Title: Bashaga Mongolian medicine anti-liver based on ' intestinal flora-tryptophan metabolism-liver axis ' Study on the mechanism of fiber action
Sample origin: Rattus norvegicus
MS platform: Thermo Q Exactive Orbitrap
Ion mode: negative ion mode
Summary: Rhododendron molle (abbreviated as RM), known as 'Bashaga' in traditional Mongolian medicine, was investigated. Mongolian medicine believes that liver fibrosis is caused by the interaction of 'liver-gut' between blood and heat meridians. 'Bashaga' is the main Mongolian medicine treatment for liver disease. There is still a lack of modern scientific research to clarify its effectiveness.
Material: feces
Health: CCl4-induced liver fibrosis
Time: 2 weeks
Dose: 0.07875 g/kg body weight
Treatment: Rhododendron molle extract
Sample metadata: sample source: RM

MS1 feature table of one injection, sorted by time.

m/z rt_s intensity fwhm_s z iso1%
374.1321 572 3.7e4 43 - -
275.9059 572 3.6e4 15 - -
197.8891 572 3.6e4 11 - -
479.3735 572 3.5e4 15 - -
468.3196 572 3.2e4 15 - -
529.3511 572 3.1e4 21 - -
490.3615 572 2.6e4 11 - -
489.3219 574 9.4e4 8 - -
506.3245 574 7.0e4 6 - -
485.3275 574 7.0e4 11 - -
511.3039 574 4.2e4 9 - -
349.2747 574 4.2e4 9 - -
493.3528 574 4.0e4 13 - -
235.9257 574 3.4e4 45 - -
724.9085 574 3.0e4 17 - -
444.3118 576 4.3e5 9 1 26
457.3324 576 1.6e5 9 - -
557.3146 576 8.2e4 19 - -
469.2571 576 6.3e4 19 - -
479.3197 576 6.2e4 11 - -
482.1462 578 5.0e5 9 1 29
410.3275 578 4.7e5 9 - -
445.1740 578 4.5e5 9 - -
443.1736 578 3.6e5 9 - -
325.2746 578 3.2e5 13 1 22
458.0852 578 2.7e5 9 3 86
460.0821 578 2.4e5 9 - -
473.3634 578 2.3e5 21 1 40
537.3206 578 2.2e5 9 - -
395.1739 578 2.1e5 9 - -
413.1636 578 1.9e5 9 - -
447.1692 578 1.7e5 9 - -
511.3428 578 1.6e5 6 - -
442.1659 578 1.1e5 9 - -
447.3114 578 1.1e5 9 - -
437.3270 578 1.0e5 17 - -
636.3488 578 9.9e4 9 - -
484.1769 578 9.7e4 9 - -
640.2911 578 8.9e4 9 - -
462.1641 578 7.2e4 6 - -
536.4035 578 5.8e4 21 - -
471.3102 578 5.5e4 11 - -
558.3343 578 5.3e4 9 - -
475.3792 578 5.2e4 11 - -
668.2865 578 5.1e4 9 - -
968.5895 578 4.4e4 13 - -
510.3902 578 3.9e4 11 - -
651.4266 578 3.7e4 15 - -
424.1771 578 3.6e4 11 - -
678.5057 578 3.0e4 17 - -
425.2573 578 2.8e4 17 - -
513.3200 580 1.7e5 15 - -
585.3515 580 1.2e5 9 - -
559.3999 580 1.1e5 9 - -
459.4249 580 8.3e4 15 - -
425.2700 580 7.8e4 17 - -
432.3200 580 6.2e4 24 - -
714.4703 580 5.8e4 23 - -
115.9151 580 5.4e4 30 - -
508.3398 580 4.5e4 11 - -
195.1384 580 3.7e4 41 - -
163.0027 580 2.9e4 32 - -
525.2877 580 2.7e4 19 - -
313.1112 583 2.2e5 9 - -
342.1138 583 1.5e5 19 - -
321.2434 583 1.2e5 11 - -
429.3007 583 8.7e4 15 - -
469.3101 583 8.4e4 13 - -
405.0654 583 4.9e4 21 - -
191.1070 583 4.3e4 26 - -
441.3006 583 4.0e4 15 - -
362.8751 583 3.6e4 36 - -
157.9696 583 3.0e4 49 - -
333.1353 585 3.2e5 19 1 9
354.1503 585 2.6e5 9 - -
356.2054 585 2.2e5 13 - -
407.2022 585 1.6e5 6 - -
467.3140 585 1.4e5 11 - -
605.4418 585 9.7e4 64 1 41
551.3434 585 9.6e4 9 - -
419.3164 585 9.3e4 11 - -
523.3063 585 8.6e4 11 - -
586.5048 585 8.4e4 26 1 50
603.4951 585 7.2e4 17 - -
370.1449 585 7.0e4 6 - -
398.0890 585 6.4e4 6 - -
157.9302 585 6.0e4 11 - -
643.4199 585 4.8e4 9 - -
433.0602 585 4.6e4 6 - -
492.3424 585 4.5e4 9 - -
689.5343 585 4.3e4 9 - -
605.4782 585 4.0e4 34 - -
464.3144 587 5.5e5 9 1 15
350.2698 587 3.0e5 9 1 21
350.1253 587 2.1e5 17 1 39
356.2806 587 1.9e5 11 1 21
525.3249 587 1.8e5 56 1 35
463.3432 587 1.2e5 6 - -
543.3761 587 9.7e4 9 - -
439.2471 587 9.6e4 24 - -
